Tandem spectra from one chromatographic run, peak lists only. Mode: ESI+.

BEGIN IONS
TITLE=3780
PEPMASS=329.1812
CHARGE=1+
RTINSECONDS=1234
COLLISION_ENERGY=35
197.057 4
214.029 100
312.049 17
END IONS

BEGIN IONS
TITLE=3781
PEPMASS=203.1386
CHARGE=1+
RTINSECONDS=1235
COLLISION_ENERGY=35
85.875 100
131.936 3
157.051 6
174.955 5
184.929 11
END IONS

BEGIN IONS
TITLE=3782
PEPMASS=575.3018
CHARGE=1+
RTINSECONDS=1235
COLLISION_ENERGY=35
217.050 9
227.099 5
234.146 5
258.166 5
312.033 4
313.101 8
329.944 9
331.163 35
339.309 9
342.177 4
349.240 66
357.288 6
375.288 29
415.202 5
425.211 20
443.171 91
462.252 9
539.353 7
540.306 9
556.626 21
557.361 100
558.263 27
END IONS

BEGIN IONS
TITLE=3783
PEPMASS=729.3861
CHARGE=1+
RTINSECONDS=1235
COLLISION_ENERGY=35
440.372 3
457.371 8
465.370 4
466.385 5
483.365 19
484.410 12
501.372 100
502.365 22
685.409 13
686.532 5
711.500 12
712.468 10
END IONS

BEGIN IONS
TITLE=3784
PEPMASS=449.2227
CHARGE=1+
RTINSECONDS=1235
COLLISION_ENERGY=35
231.094 3
242.016 7
243.088 7
244.095 10
249.203 7
312.244 8
313.181 23
316.133 12
330.109 7
331.220 15
332.174 5
344.232 5
359.181 3
366.160 3
394.133 16
395.245 7
412.147 19
413.241 12
430.282 77
431.309 100
439.677 15
END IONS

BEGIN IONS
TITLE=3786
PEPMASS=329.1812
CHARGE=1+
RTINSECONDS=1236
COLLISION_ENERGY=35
197.111 4
214.044 100
312.252 13
END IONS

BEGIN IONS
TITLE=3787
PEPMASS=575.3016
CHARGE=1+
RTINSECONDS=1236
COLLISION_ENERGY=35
217.126 7
227.091 7
234.184 3
258.093 6
313.197 9
330.048 5
331.185 25
342.280 6
349.145 43
375.169 24
402.445 5
415.345 7
425.258 14
443.173 76
443.949 4
539.285 7
540.324 6
557.245 100
558.404 26
565.452 4
END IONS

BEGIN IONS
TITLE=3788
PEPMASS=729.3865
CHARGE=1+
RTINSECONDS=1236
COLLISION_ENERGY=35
457.322 9
465.397 5
483.343 21
484.396 13
501.358 100
502.360 21
685.443 17
686.542 4
711.481 10
712.476 10
END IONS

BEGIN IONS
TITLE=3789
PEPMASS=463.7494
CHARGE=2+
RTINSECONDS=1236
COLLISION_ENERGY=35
356.765 100
445.249 14
454.788 12
712.421 14
END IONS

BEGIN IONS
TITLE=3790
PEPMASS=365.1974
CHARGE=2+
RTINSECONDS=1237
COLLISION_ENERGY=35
183.125 3
201.034 5
229.046 28
242.230 6
251.153 10
272.269 10
347.195 7
347.932 8
356.474 100
357.282 5
373.239 11
458.211 4
483.487 4
484.395 4
501.367 73
502.405 14
616.456 15
617.443 4
END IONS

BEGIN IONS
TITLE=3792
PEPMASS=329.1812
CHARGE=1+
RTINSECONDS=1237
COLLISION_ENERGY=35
197.019 4
214.039 100
312.205 16
END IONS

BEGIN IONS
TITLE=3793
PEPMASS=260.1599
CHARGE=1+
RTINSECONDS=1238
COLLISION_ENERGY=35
242.130 100
243.049 87
END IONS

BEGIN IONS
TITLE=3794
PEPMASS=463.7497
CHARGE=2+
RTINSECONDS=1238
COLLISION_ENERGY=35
215.106 3
356.773 100
445.302 6
454.841 7
712.440 15
END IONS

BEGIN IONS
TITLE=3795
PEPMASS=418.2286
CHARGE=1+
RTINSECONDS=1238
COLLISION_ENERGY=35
230.274 4
243.128 8
248.100 7
299.130 20
300.115 8
314.135 6
400.234 100
401.245 60
END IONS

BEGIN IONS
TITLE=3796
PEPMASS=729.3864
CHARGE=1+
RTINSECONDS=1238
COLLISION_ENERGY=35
457.322 10
465.310 5
466.350 4
483.395 20
484.364 13
501.372 100
502.485 21
650.429 3
685.464 13
686.486 6
711.518 12
712.437 10
END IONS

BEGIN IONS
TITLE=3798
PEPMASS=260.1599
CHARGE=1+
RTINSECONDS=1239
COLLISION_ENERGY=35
242.151 100
243.089 92
250.965 4
END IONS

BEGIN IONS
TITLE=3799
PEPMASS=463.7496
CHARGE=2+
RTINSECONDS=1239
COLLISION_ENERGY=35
356.801 100
445.276 7
454.787 6
712.402 16
END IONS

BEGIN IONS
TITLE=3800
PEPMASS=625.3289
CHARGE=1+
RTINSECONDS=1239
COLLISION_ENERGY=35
267.263 3
397.205 6
470.248 6
589.313 4
607.324 100
608.413 5
END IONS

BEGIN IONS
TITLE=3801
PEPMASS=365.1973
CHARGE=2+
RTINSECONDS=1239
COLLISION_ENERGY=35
183.037 5
201.055 7
229.019 25
242.256 8
251.207 9
272.282 8
347.522 18
348.310 4
356.506 100
373.294 11
440.301 3
458.191 3
483.387 3
484.351 3
501.378 78
502.458 15
616.407 12
617.445 5
END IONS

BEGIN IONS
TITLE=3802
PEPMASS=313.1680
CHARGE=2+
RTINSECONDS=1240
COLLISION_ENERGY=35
284.100 9
304.188 100
304.790 4
324.102 6
397.259 5
END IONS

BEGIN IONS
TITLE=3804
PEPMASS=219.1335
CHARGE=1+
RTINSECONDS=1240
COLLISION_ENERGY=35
132.010 38
173.113 73
201.033 100
END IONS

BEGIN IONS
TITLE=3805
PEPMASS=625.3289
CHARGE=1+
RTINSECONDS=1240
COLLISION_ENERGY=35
267.199 7
284.205 4
397.274 7
470.255 5
496.325 4
579.522 4
589.419 6
607.407 100
608.363 6
END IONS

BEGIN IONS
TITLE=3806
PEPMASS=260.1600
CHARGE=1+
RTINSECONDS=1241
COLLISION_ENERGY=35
242.161 100
243.127 80
END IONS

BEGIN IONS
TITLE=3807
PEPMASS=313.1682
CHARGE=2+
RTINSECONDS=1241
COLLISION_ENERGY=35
284.221 10
304.182 100
304.851 3
324.145 5
397.290 5
END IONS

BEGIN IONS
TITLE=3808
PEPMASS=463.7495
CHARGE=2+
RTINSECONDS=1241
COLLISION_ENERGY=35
356.920 100
455.025 6
712.452 13
END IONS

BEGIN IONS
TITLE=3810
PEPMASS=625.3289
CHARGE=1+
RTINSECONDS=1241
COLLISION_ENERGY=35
267.217 6
284.101 3
397.211 6
470.280 9
589.354 4
590.273 3
607.366 100
608.367 5
END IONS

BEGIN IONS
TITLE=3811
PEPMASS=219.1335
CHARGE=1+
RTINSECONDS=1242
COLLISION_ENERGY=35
131.959 36
173.105 74
201.002 100
END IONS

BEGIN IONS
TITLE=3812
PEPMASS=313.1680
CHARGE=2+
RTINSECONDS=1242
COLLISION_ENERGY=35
284.151 9
304.197 100
324.139 5
397.326 4
END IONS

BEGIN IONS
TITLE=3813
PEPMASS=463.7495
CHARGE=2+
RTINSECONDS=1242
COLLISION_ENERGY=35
356.905 100
454.973 6
712.446 11
END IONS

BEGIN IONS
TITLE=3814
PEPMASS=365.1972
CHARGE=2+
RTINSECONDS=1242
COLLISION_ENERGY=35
183.046 4
201.117 3
228.985 25
230.102 3
242.137 6
251.250 11
272.301 8
347.489 20
348.250 3
356.435 100
357.312 8
373.336 12
440.312 4
458.216 5
483.360 4
501.387 73
502.404 17
616.404 12
617.585 4
END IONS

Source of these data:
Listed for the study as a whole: food metagenome, blank sample
Instrument: LTQ-FT (Thermo Fisher Scientific)
Run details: food: Natto; organism: food metagenome
Project: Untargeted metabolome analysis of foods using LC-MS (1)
